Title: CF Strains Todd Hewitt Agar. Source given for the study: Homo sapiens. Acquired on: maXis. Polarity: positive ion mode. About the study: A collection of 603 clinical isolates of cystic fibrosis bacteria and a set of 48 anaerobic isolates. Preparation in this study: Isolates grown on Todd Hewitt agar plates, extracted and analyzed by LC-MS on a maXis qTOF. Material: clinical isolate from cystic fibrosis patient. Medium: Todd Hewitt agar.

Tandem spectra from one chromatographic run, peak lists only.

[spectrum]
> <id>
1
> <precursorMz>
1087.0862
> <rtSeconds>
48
Ion m/z & rel_int \\
120.0799 & 9 \\
166.0857 & 26 \\
188.0730 & 10 \\
298.1516 & 7 \\
412.2283 & 6 \\
420.3157 & 8 \\
477.1664 & 7 \\
545.2402 & 7 \\
797.2556 & 5 \\
922.0109 & 100 \\
922.0986 & 5 \\
922.1709 & 7 \\
923.0075 & 31 \\
924.0089 & 8 \\

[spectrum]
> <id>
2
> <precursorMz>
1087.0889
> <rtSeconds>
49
Ion m/z & rel_int \\
120.0819 & 8 \\
147.1176 & 5 \\
166.0864 & 21 \\
205.0995 & 4 \\
210.0480 & 5 \\
283.0669 & 4 \\
329.1158 & 5 \\
397.1883 & 4 \\
452.1731 & 5 \\
665.2030 & 5 \\
749.8096 & 6 \\
922.0103 & 100 \\
923.0131 & 15 \\
924.0141 & 6 \\

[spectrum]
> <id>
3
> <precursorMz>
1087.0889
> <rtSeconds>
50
Ion m/z & rel_int \\
120.0817 & 8 \\
166.0853 & 43 \\
167.0849 & 7 \\
188.0672 & 6 \\
219.1510 & 7 \\
227.0826 & 8 \\
231.0773 & 8 \\
366.2160 & 6 \\
591.6355 & 7 \\
922.0124 & 100 \\
922.1052 & 12 \\
923.0139 & 31 \\
924.0154 & 14 \\
925.0267 & 6 \\

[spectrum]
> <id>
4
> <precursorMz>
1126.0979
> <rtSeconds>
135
Ion m/z & rel_int \\
144.0783 & 10 \\
146.0584 & 10 \\
159.0842 & 11 \\
188.0710 & 37 \\
189.0395 & 10 \\
189.0677 & 17 \\
205.0969 & 100 \\
206.1002 & 17 \\
227.0777 & 21 \\
236.8175 & 12 \\
247.1204 & 13 \\
358.2149 & 10 \\
460.2484 & 11 \\
922.0281 & 18 \\

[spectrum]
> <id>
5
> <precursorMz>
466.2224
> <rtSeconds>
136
Ion m/z & rel_int \\
106.9728 & 7 \\
112.0378 & 8 \\
126.0570 & 8 \\
132.0814 & 7 \\
144.0835 & 8 \\
146.0591 & 22 \\
147.0611 & 8 \\
165.9977 & 7 \\
188.0692 & 100 \\
189.0717 & 25 \\
206.0935 & 8 \\
231.8967 & 9 \\
239.1378 & 8 \\
311.1797 & 7 \\

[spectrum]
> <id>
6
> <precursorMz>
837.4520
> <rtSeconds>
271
Ion m/z & rel_int \\
230.1096 & 16 \\
331.1615 & 42 \\
344.1809 & 100 \\
345.1838 & 17 \\
440.2494 & 10 \\
585.3243 & 10 \\
626.3516 & 19 \\
627.3478 & 10 \\
707.4084 & 33 \\
708.4194 & 16 \\
725.4186 & 88 \\
726.4246 & 34 \\
727.4190 & 12 \\
826.4857 & 12 \\

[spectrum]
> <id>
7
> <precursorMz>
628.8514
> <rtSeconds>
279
Ion m/z & rel_int \\
116.0693 & 18 \\
173.1274 & 28 \\
183.1465 & 17 \\
201.1250 & 20 \\
229.1576 & 29 \\
230.1148 & 21 \\
245.1122 & 100 \\
246.1160 & 20 \\
342.1782 & 39 \\
453.2473 & 26 \\
455.2708 & 25 \\
487.2716 & 19 \\
583.3217 & 55 \\
584.3246 & 26 \\

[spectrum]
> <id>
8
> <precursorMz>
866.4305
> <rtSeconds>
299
Ion m/z & rel_int \\
120.0828 & 15 \\
171.1651 & 20 \\
176.0710 & 15 \\
186.0990 & 16 \\
245.1217 & 30 \\
250.9732 & 15 \\
279.1322 & 34 \\
326.1638 & 21 \\
344.1800 & 100 \\
353.2267 & 17 \\
376.1898 & 36 \\
495.2617 & 19 \\
523.2560 & 62 \\
691.7865 & 16 \\

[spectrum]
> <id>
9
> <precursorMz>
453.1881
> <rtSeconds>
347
Ion m/z & rel_int \\
81.0348 & 11 \\
101.0216 & 12 \\
129.1035 & 13 \\
133.0626 & 17 \\
163.0047 & 10 \\
195.0392 & 12 \\
201.1018 & 12 \\
225.1717 & 12 \\
258.9499 & 12 \\
268.9354 & 12 \\
271.9200 & 10 \\
278.0349 & 10 \\
319.1124 & 10 \\
453.1900 & 100 \\

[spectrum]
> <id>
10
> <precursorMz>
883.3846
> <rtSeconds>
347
Ion m/z & rel_int \\
453.1894 & 100 \\
454.1899 & 24 \\
454.2583 & 4 \\
455.1930 & 12 \\

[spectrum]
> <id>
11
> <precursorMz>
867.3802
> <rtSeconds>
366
Ion m/z & rel_int \\
437.1935 & 20 \\
438.1935 & 9 \\
453.1671 & 100 \\
454.1704 & 29 \\
455.1664 & 13 \\

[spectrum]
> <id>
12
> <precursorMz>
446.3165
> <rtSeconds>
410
Ion m/z & rel_int \\
135.0035 & 42 \\
149.0212 & 29 \\
172.0008 & 32 \\
192.9291 & 32 \\
199.1469 & 35 \\
213.1245 & 40 \\
236.9645 & 30 \\
259.0838 & 39 \\
261.0779 & 31 \\
296.2357 & 34 \\
300.2627 & 29 \\
302.2155 & 28 \\
420.0260 & 30 \\
446.3114 & 100 \\

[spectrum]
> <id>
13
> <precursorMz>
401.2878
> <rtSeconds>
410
Ion m/z & rel_int \\
104.9105 & 7 \\
119.0838 & 7 \\
135.0800 & 8 \\
184.0707 & 9 \\
186.9080 & 10 \\
187.0902 & 10 \\
192.8908 & 7 \\
216.9991 & 11 \\
224.8526 & 9 \\
235.7881 & 8 \\
296.2931 & 27 \\
354.2122 & 8 \\
361.1676 & 8 \\
401.2878 & 100 \\

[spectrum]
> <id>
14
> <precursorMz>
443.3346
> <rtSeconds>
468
Ion m/z & rel_int \\
107.0860 & 8 \\
129.1012 & 12 \\
135.0938 & 10 \\
139.0127 & 9 \\
188.9573 & 9 \\
262.0844 & 11 \\
281.7095 & 10 \\
283.2662 & 10 \\
287.0800 & 10 \\
287.1945 & 10 \\
301.2869 & 8 \\
399.2391 & 15 \\
440.4021 & 9 \\
443.3314 & 100 \\

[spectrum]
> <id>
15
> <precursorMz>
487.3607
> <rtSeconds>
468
Ion m/z & rel_int \\
86.0914 & 11 \\
181.9756 & 7 \\
183.1117 & 9 \\
198.0518 & 7 \\
242.2914 & 8 \\
256.2727 & 10 \\
269.9076 & 11 \\
298.8592 & 8 \\
299.1685 & 10 \\
353.0159 & 9 \\
395.1692 & 9 \\
407.0743 & 9 \\
453.3745 & 8 \\
487.3597 & 100 \\

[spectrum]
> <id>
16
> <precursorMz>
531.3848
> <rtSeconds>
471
Ion m/z & rel_int \\
117.0912 & 17 \\
175.0492 & 29 \\
177.1146 & 16 \\
188.0077 & 20 \\
209.0928 & 17 \\
275.1949 & 14 \\
293.1581 & 16 \\
311.2611 & 14 \\
326.1800 & 16 \\
417.1513 & 15 \\
437.8655 & 16 \\
473.2364 & 14 \\
493.0733 & 16 \\
531.3871 & 100 \\

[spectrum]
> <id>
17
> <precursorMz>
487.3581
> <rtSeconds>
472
Ion m/z & rel_int \\
119.0502 & 15 \\
134.9991 & 12 \\
175.0359 & 12 \\
242.2729 & 12 \\
247.2145 & 14 \\
260.0769 & 14 \\
301.1213 & 12 \\
339.2254 & 14 \\
369.2784 & 13 \\
385.1653 & 13 \\
405.3075 & 14 \\
413.0360 & 13 \\
427.2275 & 13 \\
487.3607 & 100 \\

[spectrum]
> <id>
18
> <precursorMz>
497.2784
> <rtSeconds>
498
Ion m/z & rel_int \\
155.1898 & 12 \\
162.0495 & 13 \\
176.0713 & 14 \\
185.7848 & 17 \\
210.1809 & 13 \\
228.9372 & 13 \\
262.0334 & 13 \\
291.1095 & 13 \\
295.1972 & 14 \\
304.8971 & 15 \\
387.4595 & 17 \\
441.2187 & 18 \\
495.2700 & 16 \\
497.2800 & 100 \\

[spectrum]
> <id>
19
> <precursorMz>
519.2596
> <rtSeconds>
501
Ion m/z & rel_int \\
134.9991 & 10 \\
206.1566 & 8 \\
219.1096 & 10 \\
219.1361 & 8 \\
227.1266 & 10 \\
251.0504 & 14 \\
252.0545 & 9 \\
314.8625 & 10 \\
314.9437 & 8 \\
353.2699 & 10 \\
363.1649 & 16 \\
491.8024 & 11 \\
516.3526 & 8 \\
519.2578 & 100 \\

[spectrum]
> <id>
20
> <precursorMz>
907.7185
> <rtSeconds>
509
Ion m/z & rel_int \\
95.0852 & 8 \\
242.2835 & 9 \\
244.2911 & 8 \\
246.2431 & 10 \\
247.1660 & 10 \\
303.2254 & 10 \\
311.2499 & 9 \\
379.9354 & 9 \\
465.3520 & 100 \\
466.3602 & 31 \\
494.0351 & 9 \\
520.2668 & 8 \\
563.4695 & 10 \\
607.6255 & 11 \\

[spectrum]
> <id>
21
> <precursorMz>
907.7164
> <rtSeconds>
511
Ion m/z & rel_int \\
135.0058 & 14 \\
161.0861 & 16 \\
217.1980 & 13 \\
283.2595 & 13 \\
338.1055 & 14 \\
465.3544 & 100 \\
466.3618 & 24 \\
532.1686 & 13 \\
546.4565 & 14 \\
634.9858 & 13 \\
703.0093 & 14 \\
717.8770 & 13 \\
787.4819 & 15 \\
903.5723 & 25 \\

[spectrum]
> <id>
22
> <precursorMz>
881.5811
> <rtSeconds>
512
Ion m/z & rel_int \\
201.1834 & 23 \\
257.2103 & 36 \\
285.2411 & 100 \\
286.2406 & 22 \\
303.2583 & 40 \\
311.2599 & 63 \\
312.2655 & 28 \\
330.3361 & 20 \\
339.2936 & 23 \\
491.3177 & 22 \\
521.4540 & 51 \\
539.4642 & 35 \\
540.4694 & 27 \\
842.4893 & 19 \\

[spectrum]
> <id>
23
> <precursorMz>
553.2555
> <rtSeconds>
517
Ion m/z & rel_int \\
91.0543 & 11 \\
135.0060 & 14 \\
178.1185 & 14 \\
205.1132 & 14 \\
326.1976 & 12 \\
359.2169 & 12 \\
407.7604 & 17 \\
425.2657 & 12 \\
509.2625 & 12 \\
511.2697 & 12 \\
531.6877 & 13 \\
542.2920 & 11 \\
550.6269 & 16 \\
553.2571 & 100 \\

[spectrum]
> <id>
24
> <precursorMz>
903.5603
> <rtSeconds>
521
Ion m/z & rel_int \\
149.1548 & 11 \\
195.8005 & 15 \\
242.2852 & 11 \\
283.2285 & 12 \\
311.2573 & 100 \\
312.2586 & 18 \\
329.1195 & 11 \\
329.2726 & 31 \\
330.2673 & 14 \\
547.4663 & 26 \\
565.4788 & 31 \\
631.3399 & 13 \\
901.5504 & 14 \\
903.5587 & 15 \\

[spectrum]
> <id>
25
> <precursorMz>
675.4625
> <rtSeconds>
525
Ion m/z & rel_int \\
135.0016 & 10 \\
184.0682 & 9 \\
284.2682 & 21 \\
308.2979 & 11 \\
325.2669 & 16 \\
350.2094 & 37 \\
404.1404 & 9 \\
443.2358 & 11 \\
499.3351 & 10 \\
534.4701 & 11 \\
545.3712 & 10 \\
643.3404 & 11 \\
672.5048 & 9 \\
675.4684 & 100 \\

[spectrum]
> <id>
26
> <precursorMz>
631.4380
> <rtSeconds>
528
Ion m/z & rel_int \\
123.1189 & 10 \\
158.1907 & 6 \\
184.0870 & 8 \\
243.1619 & 6 \\
271.2254 & 8 \\
283.2672 & 9 \\
293.2398 & 8 \\
335.1665 & 6 \\
346.7878 & 6 \\
471.0292 & 7 \\
546.4716 & 7 \\
556.8791 & 7 \\
629.7283 & 6 \\
631.4415 & 100 \\

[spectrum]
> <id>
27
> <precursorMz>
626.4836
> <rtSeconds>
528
Ion m/z & rel_int \\
117.0912 & 11 \\
123.1189 & 13 \\
130.0903 & 10 \\
176.0610 & 14 \\
230.9869 & 12 \\
268.8931 & 10 \\
283.2629 & 100 \\
284.2676 & 11 \\
341.3085 & 10 \\
431.4252 & 11 \\
435.2779 & 11 \\
528.9371 & 12 \\
605.5608 & 13 \\
609.4659 & 11 \\

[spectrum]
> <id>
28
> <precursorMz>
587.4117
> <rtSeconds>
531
Ion m/z & rel_int \\
101.0596 & 7 \\
111.1121 & 6 \\
184.8863 & 7 \\
192.0636 & 8 \\
242.8490 & 8 \\
283.1699 & 6 \\
284.2782 & 8 \\
287.0703 & 9 \\
303.2366 & 6 \\
345.2053 & 6 \\
551.1008 & 7 \\
584.3796 & 7 \\
585.2817 & 6 \\
587.4133 & 100 \\

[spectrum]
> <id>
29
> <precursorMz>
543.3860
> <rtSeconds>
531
Ion m/z & rel_int \\
107.0615 & 8 \\
119.0829 & 9 \\
147.1154 & 9 \\
157.0801 & 10 \\
247.2148 & 8 \\
257.2637 & 8 \\
259.2351 & 8 \\
303.1292 & 9 \\
311.2893 & 8 \\
312.3023 & 9 \\
320.2226 & 10 \\
447.2626 & 8 \\
541.5278 & 10 \\
543.3856 & 100 \\

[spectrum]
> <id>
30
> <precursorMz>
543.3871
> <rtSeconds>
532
Ion m/z & rel_int \\
175.0362 & 7 \\
197.1300 & 6 \\
256.2629 & 11 \\
257.2703 & 6 \\
283.2623 & 9 \\
313.3236 & 5 \\
408.1829 & 6 \\
439.6565 & 9 \\
525.3456 & 7 \\
528.4942 & 6 \\
529.0016 & 6 \\
540.5210 & 8 \\
541.4169 & 6 \\
543.3884 & 100 \\

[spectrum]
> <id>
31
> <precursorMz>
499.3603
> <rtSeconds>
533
Ion m/z & rel_int \\
168.0690 & 7 \\
176.0608 & 6 \\
182.1986 & 7 \\
231.0113 & 7 \\
283.2537 & 7 \\
311.2965 & 6 \\
329.2392 & 9 \\
374.1581 & 6 \\
399.2399 & 6 \\
409.2157 & 6 \\
457.2737 & 6 \\
495.4870 & 8 \\
497.2967 & 7 \\
499.3605 & 100 \\

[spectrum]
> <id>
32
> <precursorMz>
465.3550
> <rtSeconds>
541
Ion m/z & rel_int \\
135.0061 & 6 \\
150.0278 & 4 \\
177.1278 & 4 \\
223.1597 & 4 \\
225.1895 & 6 \\
267.9583 & 5 \\
320.9484 & 4 \\
353.2291 & 12 \\
368.3585 & 6 \\
387.1539 & 4 \\
447.3295 & 4 \\
463.3336 & 4 \\
463.3978 & 5 \\
465.3537 & 100 \\

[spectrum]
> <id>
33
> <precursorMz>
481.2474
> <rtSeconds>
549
Ion m/z & rel_int \\
155.0087 & 10 \\
242.8578 & 9 \\
244.0706 & 10 \\
253.1412 & 10 \\
266.8137 & 12 \\
318.0840 & 8 \\
320.8056 & 8 \\
390.0691 & 8 \\
425.1865 & 17 \\
426.1801 & 10 \\
443.1930 & 8 \\
478.2828 & 8 \\
478.3611 & 8 \\
481.2493 & 100 \\

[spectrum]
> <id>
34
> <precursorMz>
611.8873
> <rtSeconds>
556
Ion m/z & rel_int \\
87.0439 & 25 \\
200.1245 & 30 \\
201.1241 & 27 \\
203.1214 & 42 \\
251.1399 & 30 \\
270.9699 & 30 \\
319.2125 & 25 \\
343.0547 & 28 \\
381.3046 & 27 \\
429.2718 & 25 \\
433.9676 & 29 \\
524.4651 & 28 \\
525.4445 & 29 \\
611.8862 & 100 \\

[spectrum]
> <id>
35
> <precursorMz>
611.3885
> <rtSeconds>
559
Ion m/z & rel_int \\
87.0444 & 53 \\
177.1231 & 13 \\
197.0767 & 14 \\
200.1191 & 17 \\
203.1287 & 18 \\
252.9676 & 17 \\
268.8115 & 14 \\
301.1640 & 14 \\
316.2823 & 16 \\
381.3089 & 16 \\
421.3395 & 14 \\
463.3464 & 14 \\
609.3943 & 14 \\
611.3864 & 100 \\

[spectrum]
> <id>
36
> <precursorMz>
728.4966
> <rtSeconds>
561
Ion m/z & rel_int \\
117.0918 & 4 \\
135.0985 & 4 \\
145.0874 & 4 \\
168.0636 & 5 \\
325.2684 & 7 \\
547.4688 & 9 \\
566.3811 & 5 \\
685.4365 & 100 \\
685.5157 & 11 \\
685.9016 & 4 \\
686.4386 & 44 \\
687.4454 & 12 \\
688.4327 & 5 \\
728.4929 & 9 \\

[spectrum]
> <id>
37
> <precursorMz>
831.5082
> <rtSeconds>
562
Ion m/z & rel_int \\
100.9577 & 6 \\
166.0954 & 6 \\
177.1200 & 6 \\
184.1815 & 7 \\
218.1371 & 6 \\
242.2886 & 6 \\
266.0712 & 7 \\
285.2376 & 7 \\
332.0585 & 7 \\
442.7169 & 7 \\
552.5110 & 6 \\
669.4398 & 8 \\
713.8790 & 7 \\
831.5096 & 100 \\

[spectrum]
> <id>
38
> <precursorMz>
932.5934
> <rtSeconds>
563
Ion m/z & rel_int \\
239.2411 & 13 \\
311.2590 & 84 \\
312.2635 & 20 \\
329.2607 & 25 \\
330.2678 & 13 \\
339.2901 & 100 \\
357.2991 & 26 \\
575.4994 & 81 \\
576.5009 & 26 \\
593.5104 & 49 \\
594.5165 & 24 \\
611.5037 & 14 \\
929.5782 & 28 \\
932.5955 & 23 \\

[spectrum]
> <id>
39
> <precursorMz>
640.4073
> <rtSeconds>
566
Ion m/z & rel_int \\
87.0428 & 38 \\
134.0837 & 16 \\
137.1487 & 17 \\
171.1261 & 17 \\
194.0964 & 17 \\
200.1163 & 30 \\
203.1264 & 35 \\
229.1386 & 19 \\
261.1715 & 27 \\
468.2761 & 17 \\
599.4034 & 18 \\
637.5793 & 18 \\
637.9257 & 17 \\
640.4117 & 100 \\

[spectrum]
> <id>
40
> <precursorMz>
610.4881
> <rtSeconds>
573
Ion m/z & rel_int \\
121.0629 & 6 \\
135.1215 & 6 \\
177.1648 & 6 \\
183.1709 & 7 \\
197.1903 & 6 \\
249.1813 & 6 \\
311.2946 & 100 \\
312.2967 & 16 \\
313.2875 & 9 \\
339.2827 & 6 \\
341.2910 & 8 \\
422.6911 & 6 \\
467.4051 & 8 \\
468.4201 & 7 \\

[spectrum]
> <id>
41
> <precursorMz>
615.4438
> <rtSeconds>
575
Ion m/z & rel_int \\
101.0775 & 4 \\
178.1452 & 3 \\
262.8865 & 3 \\
269.9894 & 4 \\
283.3135 & 3 \\
311.2961 & 5 \\
312.2990 & 3 \\
339.3024 & 4 \\
417.9758 & 3 \\
435.9249 & 4 \\
542.0470 & 3 \\
611.8986 & 4 \\
612.9113 & 3 \\
615.4434 & 100 \\

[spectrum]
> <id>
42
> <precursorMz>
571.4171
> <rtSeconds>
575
Ion m/z & rel_int \\
87.0440 & 6 \\
164.0113 & 5 \\
176.0658 & 5 \\
256.2601 & 5 \\
322.7530 & 5 \\
372.1721 & 5 \\
409.7300 & 5 \\
428.2185 & 5 \\
506.9864 & 5 \\
530.3047 & 6 \\
568.5584 & 6 \\
569.3475 & 5 \\
569.5752 & 5 \\
571.4191 & 100 \\

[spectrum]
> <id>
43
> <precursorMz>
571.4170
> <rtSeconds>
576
Ion m/z & rel_int \\
127.1458 & 4 \\
162.0492 & 3 \\
177.0510 & 4 \\
177.1066 & 4 \\
191.9063 & 3 \\
223.8848 & 3 \\
243.1741 & 4 \\
313.2781 & 4 \\
330.1843 & 3 \\
458.1149 & 4 \\
510.6991 & 3 \\
552.5057 & 5 \\
569.3664 & 4 \\
571.4182 & 100 \\

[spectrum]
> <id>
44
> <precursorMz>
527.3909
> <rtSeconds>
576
Ion m/z & rel_int \\
162.0506 & 5 \\
184.8914 & 4 \\
187.0113 & 4 \\
242.9138 & 4 \\
397.1922 & 4 \\
413.1371 & 5 \\
414.9452 & 4 \\
417.2322 & 4 \\
427.3015 & 4 \\
436.4728 & 4 \\
505.2912 & 5 \\
523.5782 & 4 \\
525.2216 & 4 \\
527.3916 & 100 \\

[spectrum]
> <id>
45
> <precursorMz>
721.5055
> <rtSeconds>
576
Ion m/z & rel_int \\
74.0588 & 13 \\
203.1478 & 12 \\
273.2623 & 10 \\
298.9898 & 12 \\
324.2510 & 11 \\
521.4608 & 11 \\
551.3354 & 14 \\
553.3212 & 12 \\
607.3943 & 20 \\
663.4642 & 13 \\
685.4341 & 100 \\
686.4423 & 14 \\
702.4358 & 12 \\
721.5087 & 12 \\

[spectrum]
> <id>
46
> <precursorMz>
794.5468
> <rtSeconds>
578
Ion m/z & rel_int \\
86.1010 & 15 \\
130.1627 & 16 \\
132.1020 & 54 \\
184.0662 & 16 \\
495.2635 & 19 \\
551.3284 & 53 \\
552.1224 & 18 \\
607.3922 & 100 \\
607.4692 & 22 \\
608.3922 & 49 \\
609.3995 & 22 \\
663.4526 & 81 \\
664.4539 & 55 \\
664.5087 & 21 \\

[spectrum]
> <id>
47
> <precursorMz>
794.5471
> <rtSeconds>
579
Ion m/z & rel_int \\
87.1125 & 17 \\
130.0999 & 15 \\
130.1587 & 27 \\
131.1238 & 14 \\
255.1600 & 16 \\
495.2579 & 29 \\
551.3289 & 53 \\
552.3305 & 32 \\
607.3347 & 18 \\
607.3882 & 100 \\
608.3950 & 42 \\
662.9336 & 15 \\
663.4539 & 71 \\
664.4510 & 67 \\

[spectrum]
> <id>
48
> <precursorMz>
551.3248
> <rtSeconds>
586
Ion m/z & rel_int \\
109.1011 & 10 \\
132.1022 & 9 \\
184.8910 & 10 \\
192.9901 & 10 \\
207.1740 & 9 \\
262.1907 & 10 \\
285.2440 & 10 \\
381.3018 & 10 \\
458.8769 & 11 \\
471.3741 & 10 \\
498.2733 & 10 \\
548.3315 & 9 \\
549.4493 & 11 \\
551.3276 & 100 \\

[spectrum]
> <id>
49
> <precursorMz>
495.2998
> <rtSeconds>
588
Ion m/z & rel_int \\
121.0650 & 9 \\
125.0230 & 9 \\
149.0190 & 9 \\
154.0821 & 8 \\
242.2790 & 10 \\
256.2600 & 8 \\
266.2719 & 9 \\
278.0016 & 11 \\
309.2824 & 8 \\
343.7548 & 8 \\
392.9919 & 8 \\
419.2283 & 8 \\
493.3510 & 15 \\
495.2976 & 100 \\

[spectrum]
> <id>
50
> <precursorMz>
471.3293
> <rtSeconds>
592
Ion m/z & rel_int \\
154.0798 & 12 \\
174.0223 & 16 \\
178.9900 & 13 \\
181.0919 & 16 \\
190.0247 & 13 \\
229.0002 & 14 \\
265.0797 & 12 \\
285.8186 & 13 \\
305.1288 & 20 \\
306.1287 & 12 \\
354.3098 & 13 \\
405.3279 & 12 \\
428.2064 & 15 \\
471.3306 & 100 \\

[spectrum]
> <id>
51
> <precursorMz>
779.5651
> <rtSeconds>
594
Ion m/z & rel_int \\
117.0902 & 26 \\
186.1234 & 39 \\
206.9452 & 20 \\
207.9960 & 16 \\
251.1370 & 18 \\
251.3103 & 17 \\
311.2539 & 18 \\
423.2922 & 16 \\
430.8057 & 16 \\
524.3317 & 18 \\
551.3350 & 26 \\
777.5327 & 23 \\
777.5767 & 21 \\
779.5660 & 100 \\

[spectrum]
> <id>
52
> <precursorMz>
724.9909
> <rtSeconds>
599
Ion m/z & rel_int \\
87.0467 & 10 \\
175.1302 & 14 \\
200.1210 & 17 \\
203.1287 & 11 \\
229.1462 & 18 \\
258.1573 & 10 \\
261.1693 & 12 \\
363.2135 & 10 \\
457.3782 & 10 \\
585.1104 & 10 \\
663.4610 & 15 \\
685.4377 & 100 \\
686.4407 & 52 \\
686.7694 & 12 \\

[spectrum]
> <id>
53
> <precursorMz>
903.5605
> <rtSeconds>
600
Ion m/z & rel_int \\
167.9987 & 17 \\
243.2821 & 13 \\
256.8262 & 12 \\
264.1767 & 13 \\
286.2414 & 12 \\
322.0740 & 13 \\
350.1265 & 14 \\
563.4756 & 13 \\
571.3104 & 14 \\
623.4465 & 12 \\
659.3593 & 19 \\
765.5343 & 14 \\
901.5355 & 23 \\
903.5654 & 100 \\

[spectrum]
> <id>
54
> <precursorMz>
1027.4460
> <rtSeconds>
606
Ion m/z & rel_int \\
190.0818 & 13 \\
280.0899 & 12 \\
374.1453 & 9 \\
851.8555 & 11 \\
854.5091 & 10 \\
856.0439 & 13 \\
859.3937 & 12 \\
859.5355 & 100 \\
860.5381 & 49 \\
860.6616 & 11 \\
861.5425 & 23 \\
955.6848 & 11 \\
993.0822 & 11 \\
1025.6384 & 12 \\

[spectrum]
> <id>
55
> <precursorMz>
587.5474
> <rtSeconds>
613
Ion m/z & rel_int \\
114.8668 & 9 \\
121.1023 & 12 \\
133.0751 & 12 \\
151.1451 & 9 \\
176.0263 & 10 \\
184.9808 & 11 \\
199.1311 & 10 \\
218.1134 & 9 \\
267.2754 & 11 \\
443.3358 & 10 \\
552.3611 & 12 \\
565.8844 & 15 \\
584.9725 & 11 \\
587.5513 & 100 \\

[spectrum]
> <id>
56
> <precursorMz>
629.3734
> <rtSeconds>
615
Ion m/z & rel_int \\
87.0422 & 14 \\
184.8890 & 11 \\
187.9124 & 16 \\
202.1181 & 13 \\
238.2244 & 13 \\
253.1417 & 11 \\
253.1670 & 13 \\
279.2928 & 15 \\
340.3654 & 12 \\
501.2425 & 11 \\
555.4213 & 11 \\
560.4785 & 12 \\
606.1286 & 12 \\
629.3752 & 100 \\

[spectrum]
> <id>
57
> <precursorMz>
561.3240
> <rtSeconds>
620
Ion m/z & rel_int \\
281.2975 & 23 \\
282.2830 & 27 \\
283.0190 & 16 \\
299.3085 & 27 \\
310.3083 & 32 \\
327.3377 & 22 \\
363.1651 & 22 \\
363.2522 & 17 \\
515.3193 & 18 \\
516.3167 & 16 \\
559.3824 & 66 \\
559.4323 & 18 \\
559.5207 & 54 \\
561.3245 & 100 \\

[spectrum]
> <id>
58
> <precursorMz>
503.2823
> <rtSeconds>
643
Ion m/z & rel_int \\
135.0015 & 15 \\
139.0753 & 12 \\
148.0812 & 14 \\
202.9862 & 16 \\
295.1351 & 12 \\
296.1947 & 13 \\
357.7300 & 14 \\
399.2285 & 21 \\
413.1206 & 16 \\
413.2903 & 14 \\
415.2284 & 16 \\
457.2774 & 15 \\
461.2857 & 14 \\
503.2831 & 100 \\

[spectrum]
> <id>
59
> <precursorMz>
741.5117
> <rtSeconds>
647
Ion m/z & rel_int \\
120.9674 & 12 \\
215.1643 & 13 \\
218.9247 & 11 \\
301.0879 & 21 \\
313.2778 & 14 \\
440.2986 & 12 \\
474.4052 & 12 \\
497.3035 & 17 \\
498.3114 & 12 \\
617.5127 & 12 \\
647.4219 & 14 \\
669.4205 & 13 \\
697.4722 & 12 \\
741.5110 & 100 \\

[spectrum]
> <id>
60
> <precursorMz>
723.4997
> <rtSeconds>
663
Ion m/z & rel_int \\
85.0341 & 19 \\
87.0421 & 16 \\
119.0827 & 16 \\
151.0814 & 15 \\
203.1251 & 18 \\
207.1997 & 15 \\
313.1751 & 23 \\
467.2662 & 23 \\
529.1696 & 16 \\
591.4857 & 15 \\
623.3902 & 28 \\
721.4734 & 15 \\
721.6643 & 16 \\
723.4994 & 100 \\

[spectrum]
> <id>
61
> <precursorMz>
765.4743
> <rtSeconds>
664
Ion m/z & rel_int \\
232.1271 & 8 \\
234.1669 & 8 \\
258.2080 & 8 \\
273.1998 & 8 \\
441.2439 & 9 \\
441.3496 & 7 \\
442.2434 & 8 \\
475.2880 & 8 \\
497.3142 & 9 \\
697.4855 & 100 \\
697.6757 & 7 \\
698.4908 & 43 \\
699.4923 & 20 \\
762.5090 & 11 \\

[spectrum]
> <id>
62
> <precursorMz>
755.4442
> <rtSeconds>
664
Ion m/z & rel_int \\
87.0432 & 15 \\
158.9705 & 16 \\
200.1161 & 15 \\
203.1195 & 13 \\
207.9993 & 17 \\
215.1644 & 13 \\
339.2888 & 16 \\
441.2485 & 22 \\
475.2880 & 15 \\
560.2894 & 13 \\
649.5003 & 13 \\
697.4807 & 100 \\
698.4809 & 35 \\
699.4910 & 19 \\

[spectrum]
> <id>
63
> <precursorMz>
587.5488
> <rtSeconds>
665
Ion m/z & rel_int \\
253.0973 & 9 \\
267.2592 & 9 \\
301.0043 & 8 \\
301.3113 & 7 \\
329.2028 & 10 \\
389.2468 & 8 \\
409.9756 & 7 \\
439.2810 & 10 \\
477.2668 & 8 \\
522.3693 & 7 \\
563.3810 & 8 \\
563.7632 & 11 \\
585.3670 & 8 \\
587.5460 & 100 \\

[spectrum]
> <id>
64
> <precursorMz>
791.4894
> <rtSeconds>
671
Ion m/z & rel_int \\
81.0294 & 7 \\
124.0868 & 9 \\
164.9801 & 8 \\
215.1552 & 9 \\
295.1455 & 8 \\
467.2628 & 10 \\
495.2692 & 7 \\
518.8129 & 7 \\
521.4697 & 7 \\
722.0223 & 7 \\
723.5005 & 100 \\
724.5018 & 20 \\
762.4973 & 7 \\
788.4929 & 7 \\

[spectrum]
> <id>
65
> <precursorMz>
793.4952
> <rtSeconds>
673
Ion m/z & rel_int \\
135.0176 & 14 \\
148.0765 & 11 \\
259.0809 & 12 \\
321.2155 & 12 \\
327.7794 & 13 \\
352.3291 & 16 \\
467.2488 & 18 \\
549.3422 & 13 \\
624.5405 & 13 \\
667.3586 & 14 \\
723.4988 & 100 \\
724.5054 & 30 \\
762.5195 & 13 \\
793.4872 & 43 \\

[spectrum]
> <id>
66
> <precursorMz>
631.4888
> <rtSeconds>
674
Ion m/z & rel_int \\
207.0220 & 17 \\
226.9465 & 15 \\
252.9543 & 18 \\
268.8304 & 15 \\
311.2989 & 25 \\
318.2043 & 17 \\
320.8622 & 16 \\
321.1508 & 16 \\
321.2361 & 19 \\
322.2561 & 15 \\
377.2571 & 16 \\
629.4232 & 21 \\
629.4760 & 35 \\
631.4882 & 100 \\

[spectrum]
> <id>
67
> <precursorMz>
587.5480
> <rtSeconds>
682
Ion m/z & rel_int \\
139.8577 & 5 \\
161.0132 & 6 \\
184.8957 & 5 \\
252.8598 & 5 \\
266.8235 & 5 \\
271.8836 & 5 \\
282.2815 & 6 \\
335.2059 & 5 \\
399.1594 & 6 \\
454.9502 & 5 \\
460.3298 & 6 \\
528.1409 & 6 \\
585.4911 & 5 \\
587.5475 & 100 \\

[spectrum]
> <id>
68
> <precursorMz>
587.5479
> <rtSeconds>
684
Ion m/z & rel_int \\
158.9625 & 18 \\
180.9823 & 6 \\
185.0755 & 6 \\
226.9591 & 9 \\
230.9869 & 7 \\
254.0090 & 7 \\
254.1199 & 6 \\
281.2529 & 8 \\
332.8667 & 7 \\
350.1424 & 9 \\
459.3423 & 7 \\
465.4158 & 6 \\
585.5884 & 7 \\
587.5482 & 100 \\

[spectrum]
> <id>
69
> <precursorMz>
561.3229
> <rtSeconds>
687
Ion m/z & rel_int \\
135.0018 & 18 \\
144.1022 & 10 \\
158.9672 & 9 \\
184.1729 & 9 \\
268.8111 & 13 \\
275.9269 & 11 \\
412.9143 & 10 \\
452.5025 & 9 \\
507.8498 & 12 \\
515.3235 & 25 \\
559.3815 & 31 \\
559.4383 & 10 \\
559.5164 & 100 \\
561.3186 & 88 \\

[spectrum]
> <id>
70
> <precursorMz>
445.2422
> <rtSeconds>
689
Ion m/z & rel_int \\
82.9447 & 8 \\
90.9730 & 8 \\
135.1195 & 9 \\
166.0956 & 9 \\
173.1661 & 8 \\
259.0783 & 12 \\
273.1742 & 8 \\
341.1992 & 8 \\
342.1984 & 9 \\
343.2141 & 8 \\
399.2388 & 23 \\
422.2222 & 8 \\
442.2449 & 9 \\
445.2420 & 100 \\

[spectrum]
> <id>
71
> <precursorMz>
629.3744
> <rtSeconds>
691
Ion m/z & rel_int \\
131.0285 & 3 \\
135.0021 & 9 \\
158.9619 & 3 \\
162.0552 & 4 \\
267.9164 & 3 \\
293.2069 & 5 \\
368.9583 & 4 \\
484.1187 & 4 \\
517.1536 & 4 \\
559.4454 & 3 \\
626.3861 & 3 \\
627.3517 & 4 \\
627.4164 & 3 \\
629.3734 & 100 \\

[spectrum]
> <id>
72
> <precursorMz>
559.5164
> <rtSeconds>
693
Ion m/z & rel_int \\
115.0778 & 10 \\
135.0175 & 11 \\
148.0353 & 10 \\
160.0360 & 9 \\
162.0482 & 9 \\
218.9184 & 11 \\
255.1251 & 11 \\
323.9539 & 9 \\
336.9773 & 9 \\
515.3162 & 11 \\
550.2603 & 13 \\
557.3961 & 9 \\
557.4893 & 13 \\
559.5179 & 100 \\

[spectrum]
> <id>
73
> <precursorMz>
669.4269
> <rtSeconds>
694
Ion m/z & rel_int \\
50.9933 & 9 \\
109.0679 & 10 \\
135.0083 & 10 \\
226.9559 & 16 \\
248.9146 & 10 \\
258.1665 & 9 \\
341.2053 & 10 \\
518.2062 & 9 \\
541.4174 & 9 \\
552.3140 & 9 \\
629.3695 & 100 \\
630.3727 & 18 \\
631.3865 & 14 \\
667.5414 & 12 \\

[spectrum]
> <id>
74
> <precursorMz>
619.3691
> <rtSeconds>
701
Ion m/z & rel_int \\
110.1044 & 12 \\
135.0016 & 13 \\
135.0847 & 12 \\
162.0722 & 15 \\
175.0414 & 12 \\
176.0660 & 17 \\
208.8917 & 13 \\
395.9774 & 13 \\
414.9579 & 14 \\
419.8925 & 13 \\
603.4105 & 13 \\
617.3794 & 13 \\
617.4249 & 16 \\
619.3649 & 100 \\

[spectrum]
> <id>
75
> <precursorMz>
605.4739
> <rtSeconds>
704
Ion m/z & rel_int \\
87.0475 & 53 \\
123.1274 & 47 \\
135.0021 & 47 \\
193.1030 & 47 \\
205.0446 & 47 \\
210.9966 & 48 \\
226.9514 & 49 \\
227.1442 & 50 \\
321.0047 & 59 \\
402.9130 & 47 \\
410.0671 & 52 \\
474.3104 & 69 \\
603.4105 & 100 \\
603.4946 & 47 \\

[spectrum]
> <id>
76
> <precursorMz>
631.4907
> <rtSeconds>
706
Ion m/z & rel_int \\
158.9619 & 19 \\
218.9260 & 13 \\
226.9414 & 16 \\
265.7872 & 15 \\
418.2484 & 25 \\
474.3126 & 94 \\
530.3705 & 85 \\
531.3763 & 83 \\
553.0913 & 14 \\
586.4374 & 100 \\
587.4379 & 24 \\
588.4412 & 16 \\
628.7539 & 19 \\
631.4916 & 30 \\

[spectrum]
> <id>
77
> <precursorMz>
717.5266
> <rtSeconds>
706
Ion m/z & rel_int \\
130.1560 & 20 \\
134.9983 & 14 \\
233.1476 & 16 \\
312.0394 & 16 \\
419.2584 & 20 \\
474.3117 & 34 \\
530.3735 & 100 \\
531.3718 & 17 \\
586.4324 & 96 \\
587.2982 & 18 \\
587.4346 & 32 \\
587.5632 & 21 \\
588.4409 & 18 \\
647.5425 & 23 \\

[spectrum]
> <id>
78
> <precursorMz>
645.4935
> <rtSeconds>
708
Ion m/z & rel_int \\
218.9209 & 6 \\
286.2481 & 7 \\
425.0722 & 6 \\
450.9612 & 6 \\
491.0082 & 6 \\
563.2709 & 5 \\
607.8799 & 6 \\
608.4178 & 100 \\
608.5417 & 5 \\
609.4192 & 19 \\
623.9331 & 5 \\
624.2957 & 6 \\
643.5621 & 6 \\
643.6305 & 6 \\

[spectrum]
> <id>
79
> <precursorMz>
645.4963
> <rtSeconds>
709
Ion m/z & rel_int \\
176.0679 & 13 \\
184.8891 & 8 \\
214.9924 & 8 \\
254.9734 & 8 \\
487.4487 & 8 \\
491.3848 & 8 \\
595.2982 & 8 \\
608.4236 & 100 \\
608.5488 & 8 \\
609.4077 & 8 \\
619.4154 & 8 \\
623.4244 & 9 \\
642.4284 & 10 \\
643.4109 & 11 \\

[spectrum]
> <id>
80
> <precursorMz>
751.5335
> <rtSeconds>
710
Ion m/z & rel_int \\
133.0959 & 9 \\
200.1193 & 8 \\
285.2410 & 8 \\
319.2061 & 10 \\
354.4035 & 8 \\
457.0142 & 8 \\
495.2868 & 10 \\
496.2831 & 9 \\
566.3390 & 9 \\
573.4860 & 8 \\
576.8757 & 10 \\
687.4648 & 8 \\
734.9971 & 9 \\
751.5365 & 100 \\

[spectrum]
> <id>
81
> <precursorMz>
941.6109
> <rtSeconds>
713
Ion m/z & rel_int \\
77.0387 & 7 \\
115.0731 & 7 \\
205.1124 & 7 \\
339.2786 & 10 \\
417.2508 & 6 \\
493.1415 & 5 \\
659.3475 & 6 \\
660.3796 & 13 \\
737.4743 & 6 \\
807.5771 & 5 \\
868.3461 & 5 \\
925.9581 & 5 \\
939.6064 & 6 \\
941.6129 & 100 \\

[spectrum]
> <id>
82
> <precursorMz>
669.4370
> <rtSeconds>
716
Ion m/z & rel_int \\
87.0475 & 17 \\
156.1070 & 11 \\
157.1145 & 12 \\
170.0613 & 10 \\
200.1187 & 11 \\
203.1249 & 12 \\
225.1086 & 11 \\
265.1504 & 11 \\
283.2675 & 19 \\
285.2436 & 12 \\
311.2955 & 22 \\
482.3910 & 13 \\
647.4241 & 11 \\
669.4376 & 100 \\

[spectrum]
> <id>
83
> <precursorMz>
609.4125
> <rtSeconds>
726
Ion m/z & rel_int \\
110.1061 & 9 \\
135.0011 & 10 \\
162.0489 & 13 \\
200.0680 & 8 \\
245.1399 & 8 \\
282.2814 & 10 \\
308.3317 & 8 \\
341.0983 & 7 \\
341.3112 & 9 \\
350.9044 & 8 \\
370.2025 & 9 \\
441.2319 & 7 \\
565.5652 & 8 \\
609.4121 & 100 \\

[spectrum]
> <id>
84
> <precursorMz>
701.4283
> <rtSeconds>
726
Ion m/z & rel_int \\
162.0478 & 16 \\
175.0287 & 16 \\
203.1361 & 15 \\
208.1361 & 14 \\
374.2567 & 17 \\
422.7598 & 14 \\
513.2711 & 15 \\
644.5640 & 16 \\
645.3516 & 15 \\
659.0077 & 14 \\
675.4493 & 14 \\
698.4391 & 25 \\
698.9296 & 21 \\
701.4298 & 100 \\

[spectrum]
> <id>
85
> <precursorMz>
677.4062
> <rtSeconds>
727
Ion m/z & rel_int \\
132.9881 & 16 \\
139.0740 & 17 \\
171.1004 & 17 \\
184.0871 & 19 \\
191.1034 & 17 \\
215.9904 & 15 \\
242.2950 & 15 \\
275.1259 & 15 \\
421.2136 & 17 \\
511.2661 & 18 \\
609.4321 & 17 \\
623.3647 & 17 \\
675.4258 & 33 \\
677.4064 & 100 \\

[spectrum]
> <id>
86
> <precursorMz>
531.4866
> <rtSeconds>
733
Ion m/z & rel_int \\
132.9881 & 10 \\
149.0167 & 11 \\
158.9626 & 16 \\
162.0595 & 13 \\
163.0556 & 15 \\
171.0639 & 14 \\
204.9143 & 10 \\
226.9536 & 10 \\
230.1539 & 10 \\
260.8601 & 12 \\
269.2552 & 14 \\
347.2027 & 10 \\
395.1787 & 10 \\
531.4903 & 100 \\

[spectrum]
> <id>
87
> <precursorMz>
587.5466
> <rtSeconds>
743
Ion m/z & rel_int \\
132.9867 & 17 \\
158.9627 & 13 \\
175.0417 & 16 \\
176.0655 & 15 \\
200.9632 & 17 \\
216.9243 & 16 \\
315.2326 & 18 \\
320.8659 & 15 \\
371.1597 & 14 \\
428.2630 & 14 \\
452.9846 & 14 \\
476.2456 & 15 \\
583.1553 & 16 \\
587.5483 & 100 \\

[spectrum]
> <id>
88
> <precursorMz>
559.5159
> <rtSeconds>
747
Ion m/z & rel_int \\
87.0474 & 14 \\
226.9524 & 20 \\
242.2878 & 14 \\
270.9825 & 14 \\
274.0838 & 13 \\
301.3104 & 18 \\
312.3202 & 12 \\
324.0820 & 12 \\
378.3131 & 13 \\
403.8111 & 15 \\
427.3005 & 12 \\
515.3130 & 12 \\
557.2983 & 13 \\
559.5186 & 100 \\

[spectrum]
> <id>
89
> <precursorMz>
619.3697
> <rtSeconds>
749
Ion m/z & rel_int \\
97.0692 & 14 \\
158.9695 & 14 \\
162.0547 & 16 \\
392.7842 & 13 \\
452.3395 & 13 \\
461.1550 & 13 \\
478.0976 & 14 \\
541.8586 & 13 \\
551.5031 & 15 \\
571.4702 & 16 \\
594.4065 & 16 \\
616.5879 & 25 \\
617.5977 & 14 \\
619.3675 & 100 \\

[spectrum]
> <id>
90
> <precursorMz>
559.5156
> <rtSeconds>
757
Ion m/z & rel_int \\
135.0011 & 24 \\
158.9612 & 12 \\
160.0357 & 12 \\
175.0355 & 13 \\
216.9217 & 13 \\
226.9557 & 21 \\
431.1348 & 12 \\
457.2718 & 14 \\
472.2884 & 17 \\
507.1283 & 12 \\
515.3187 & 19 \\
557.4501 & 13 \\
557.5718 & 12 \\
559.5174 & 100 \\

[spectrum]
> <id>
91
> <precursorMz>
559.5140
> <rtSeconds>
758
Ion m/z & rel_int \\
90.9743 & 12 \\
125.0336 & 12 \\
132.9850 & 11 \\
182.8958 & 13 \\
219.9777 & 13 \\
226.9533 & 12 \\
256.2589 & 12 \\
337.8084 & 11 \\
378.8694 & 13 \\
405.2857 & 12 \\
422.2562 & 13 \\
515.3160 & 16 \\
515.3707 & 11 \\
559.5149 & 100 \\
